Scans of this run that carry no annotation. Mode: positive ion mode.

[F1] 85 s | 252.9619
62.047 24
85.907 10
100.111 18
106.078 19
114.055 23
115.073 21
116.969 25
119.088 22
136.939 20
146.908 23
153.943 13
171.076 20
178.916 13
182.938 24
182.975 17
182.997 15
193.906 12
198.928 85
199.927 26
200.995 15
208.919 19
214.100 16
216.941 100
220.928 18
221.870 26
234.950 63
236.941 16
239.947 20

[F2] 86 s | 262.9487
102.973 42
141.017 50
180.948 39
184.140 28
185.081 30
199.933 36
206.052 33
215.951 46
216.949 48
221.873 44
223.890 28
234.951 100
235.958 36
244.930 27
261.083 33

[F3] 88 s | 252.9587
77.061 30
100.025 24
105.064 30
116.932 26
138.964 27
143.088 36
149.922 30
158.926 30
164.983 25
166.954 30
170.970 31
173.907 26
174.946 34
182.916 28
183.920 42
192.934 32
198.929 100
199.933 24
201.091 33
208.914 26
216.928 32
216.937 50
217.942 34
218.936 27
234.930 31
234.953 51
235.945 31
247.118 32

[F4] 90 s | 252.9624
107.050 37
116.969 22
117.068 30
119.050 41
132.082 32
136.120 41
136.925 28
138.956 30
143.090 46
156.978 28
158.926 28
162.918 40
179.087 28
195.049 22
195.904 29
197.934 32
198.926 63
198.955 37
199.933 33
200.936 38
216.940 38
217.927 31
226.007 40
234.953 100
235.943 30
236.941 31
237.907 28
250.912 34

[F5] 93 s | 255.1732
91.055 20
95.086 28
105.072 26
110.975 23
115.969 24
117.070 22
119.046 52
121.110 25
127.055 20
143.085 22
155.920 28
167.920 23
168.958 19
181.921 19
182.951 24
194.902 22
198.927 18
200.923 32
201.930 19
202.919 26
216.938 51
217.944 25
218.947 20
233.930 34
234.950 100
235.934 24
235.955 19
252.966 27

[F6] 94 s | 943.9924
430.071 4
607.298 18
678.991 20
703.601 9
715.594 35
750.168 19
752.678 29
804.593 29
808.561 19
855.787 25
943.994 100

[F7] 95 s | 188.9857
66.001 37
98.975 36
100.957 33
101.949 38
104.947 48
115.055 47
116.053 39
116.926 48
117.070 41
117.963 42
118.068 85
118.967 100
119.064 45
119.088 34
121.954 38
122.972 71
128.958 46
131.961 37
132.900 40
140.965 39
143.075 43
152.952 45
153.965 63
156.969 35
158.969 39
159.967 52
176.984 52
178.081 41

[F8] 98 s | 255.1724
118.045 31
119.047 44
129.026 38
130.086 36
138.971 49
152.952 30
156.891 34
156.965 36
171.100 26
180.919 42
198.914 33
198.924 21
199.925 33
200.849 22
200.916 52
200.967 31
201.908 33
203.934 37
208.931 38
210.915 22
216.950 65
217.903 33
217.942 20
218.936 31
234.948 100
235.948 37
236.950 33
239.171 20

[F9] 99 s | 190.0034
103.957 37
104.955 40
115.056 33
116.933 100
118.925 30
120.886 22
120.980 51
122.970 42
124.975 33
126.954 41
134.941 27
152.946 53
155.150 22
157.065 42
159.964 44
164.913 39
172.995 29
176.074 12

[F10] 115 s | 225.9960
98.963 31
99.969 49
101.948 83
104.908 35
116.953 44
116.973 43
118.964 38
120.951 42
122.969 41
125.938 60
126.966 37
128.969 40
130.948 31
134.950 38
138.960 49
140.960 38
148.948 36
156.974 100
161.114 52
166.951 41
166.979 34
167.920 37
171.907 36
174.984 79
179.052 37
184.966 39
185.946 36
197.908 46

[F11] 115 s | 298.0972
136.062 100
136.915 19
152.054 28
157.097 28
158.881 29
194.913 58
195.914 28
200.938 29
209.094 29
227.910 31
255.911 21
256.877 25
278.901 18

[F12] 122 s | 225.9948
99.967 34
100.929 40
101.959 20
104.955 36
115.059 24
116.971 22
118.966 15
120.951 89
123.078 39
126.865 32
126.968 38
134.941 40
138.964 100
146.954 42
148.951 32
156.974 71
157.122 7
166.964 34
170.106 40
174.985 76
184.961 35
184.969 23
196.916 17
202.978 39
207.979 26

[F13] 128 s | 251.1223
95.089 29
97.077 22
98.947 29
113.968 24
134.938 29
140.066 23
157.100 9
158.027 28
158.918 28
160.912 17
173.925 38
180.924 34
180.956 40
183.115 19
196.913 20
196.938 13
198.933 100
203.929 34
204.082 22
206.938 30
207.896 31
211.044 27
213.946 30
216.930 27
234.279 18
234.946 57
235.939 30
235.964 22

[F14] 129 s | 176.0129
88.954 35
116.938 48
120.947 34
121.934 32
122.946 43
124.955 38
138.953 100
139.960 46
154.986 36
156.960 88
157.959 34

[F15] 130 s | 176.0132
74.009 70
75.936 15
92.869 30
105.029 44
106.961 39
108.005 46
120.963 56
122.950 35
124.977 57
127.941 44
134.943 38
138.959 100
139.950 46
140.957 39
150.954 38
156.967 95
157.962 32
157.989 56
158.969 40
173.962 41

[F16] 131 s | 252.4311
117.085 31
121.103 49
123.120 28
135.119 35
136.120 32
138.968 30
139.079 30
141.926 36
147.113 34
173.931 45
179.967 50
182.975 26
184.965 31
193.914 36
195.906 43
196.107 33
198.925 79
198.952 27
199.933 41
200.152 43
200.933 48
210.854 33
214.156 30
216.933 33
217.939 42
232.929 36
234.947 100
235.949 33

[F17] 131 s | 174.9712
58.025 42
106.961 41
106.990 36
115.965 48
116.975 50
118.925 24
130.013 15
131.927 13
132.003 39
133.932 27
134.943 17
137.048 25
138.948 41
138.954 41
138.964 37
140.950 30
142.983 16
146.973 38
148.946 29
150.962 49
156.965 100
158.972 23
174.974 58

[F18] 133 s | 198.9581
63.003 4
120.949 50
138.952 70
140.960 30
156.963 71
157.130 14
157.962 26
158.968 27
163.875 30
166.951 33
170.925 21
174.972 100
175.974 39
176.973 34
185.805 17

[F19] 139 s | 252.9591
107.074 35
114.074 34
115.053 35
119.046 67
131.012 36
136.090 23
146.918 46
148.956 23
149.077 19
149.097 32
149.900 26
151.003 19
160.900 41
164.924 33
169.933 23
174.985 36
182.037 27
186.927 35
195.906 27
198.929 46
199.922 24
216.934 33
217.927 28
218.939 35
224.236 43
234.948 100
236.951 60
238.927 39

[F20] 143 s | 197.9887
97.991 8
104.951 38
105.985 27
106.993 25
111.013 22
116.974 26
120.943 26
129.019 31
136.913 27
138.950 100
139.948 30
140.959 58
141.966 19
149.983 19
151.018 22
155.989 22
156.961 68
158.974 30
169.896 17
171.962 26
174.972 75
176.973 24

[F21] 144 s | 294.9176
95.048 18
103.061 24
103.078 19
105.983 25
107.084 28
119.034 32
123.080 13
134.948 25
136.061 100
152.081 28
152.955 23
157.921 32
160.140 36
167.974 20
192.981 19
205.201 21
206.938 20
208.876 21
208.976 19
212.918 38
230.925 12
234.950 21
244.104 18
249.071 26
257.068 8

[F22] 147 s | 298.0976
97.130 31
131.091 32
136.061 100
136.094 9
137.937 31
145.034 28
184.075 31
194.907 19
204.896 11
210.022 21
228.912 31
231.948 25
237.866 16
237.995 34
238.201 8
245.958 42
250.908 26
257.247 25
260.899 42

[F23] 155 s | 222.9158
77.026 29
98.973 35
111.019 46
118.934 40
128.949 31
134.943 100
138.964 42
140.961 52
141.936 42
148.949 46
149.022 34
151.937 44
152.952 47
153.960 27
159.942 56
162.934 30
166.955 31
167.026 47
168.894 38
169.148 64
170.956 38
174.988 26
176.992 38
182.981 99
184.971 81
189.122 47
192.965 42
197.990 35

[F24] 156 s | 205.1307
98.999 31
104.962 55
120.954 37
121.062 47
133.963 31
134.941 30
137.975 34
138.963 100
146.964 32
156.972 60
164.909 31
184.973 49
197.918 35
199.059 42

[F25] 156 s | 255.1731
99.066 32
116.973 24
119.044 26
122.970 25
123.056 26
124.114 34
138.966 27
152.952 35
165.064 30
167.920 20
173.915 25
174.977 24
175.916 30
178.911 20
180.919 20
181.090 25
187.028 24
194.916 28
196.914 28
198.925 91
200.923 46
208.942 24
216.944 37
217.921 26
218.936 35
234.955 100
235.956 18
236.943 30

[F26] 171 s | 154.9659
57.990 4
101.949 33
106.964 42
106.992 33
116.935 100
116.980 27
120.969 35
124.975 42
126.988 42
133.982 50
134.940 72
135.949 45
137.963 52
142.984 50
152.950 54
153.023 12

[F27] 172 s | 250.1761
110.079 34
120.952 27
146.041 21
146.913 41
152.949 33
154.984 30
156.915 16
156.978 32
192.959 39
192.995 52
194.905 36
198.926 100
216.947 41
234.880 39
234.948 63

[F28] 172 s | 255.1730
96.000 29
107.087 48
115.972 48
119.049 46
121.103 32
127.966 47
131.110 30
134.941 49
139.962 36
156.993 32
165.904 29
169.165 47
176.899 37
177.911 35
180.920 42
183.107 45
198.929 68
199.019 31
199.921 42
200.915 42
206.962 36
209.916 31
210.917 37
218.935 32
234.951 100
236.955 40
252.947 32
252.972 51

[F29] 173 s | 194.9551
91.069 28
101.963 23
112.009 34
116.931 75
120.957 34
124.953 25
124.975 31
136.974 30
138.092 35
138.948 84
155.061 34
156.961 100
157.035 12
158.966 27
174.975 38
180.999 8
194.952 24

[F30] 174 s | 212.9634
104.959 37
110.006 45
119.085 30
121.101 49
125.985 44
128.942 37
132.948 27
133.978 52
134.944 45
138.961 56
141.069 32
142.987 48
143.996 12
150.963 49
154.929 37
165.986 100
168.943 42
168.977 88
169.966 38
170.961 49
174.987 41
175.928 14
184.970 32
194.924 27
212.963 15

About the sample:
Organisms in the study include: Acropora, Porites
Acquired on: maXis
Preparation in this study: Tissue discs extracted in 70% methanol/30% water; Bruker maXis qTOF, water-acetonitrile gradient with 0.1% formic acid, 0.5 ml/min, positive mode data-dependent MS/MS.
Study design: Coral holobionts on remote reef islands were sampled along transects across the interface with competing algae or other corals. Samples A to E run from coral, through the interaction zone, into the competitor. The study tests how self versus non-self interactions change the coral metabolome.
Sample: setting: Millennium island; extract: 70% methanol; material: coral or algae tissue disc; transect sample: B; method: maXis qTOF positive mode
Study: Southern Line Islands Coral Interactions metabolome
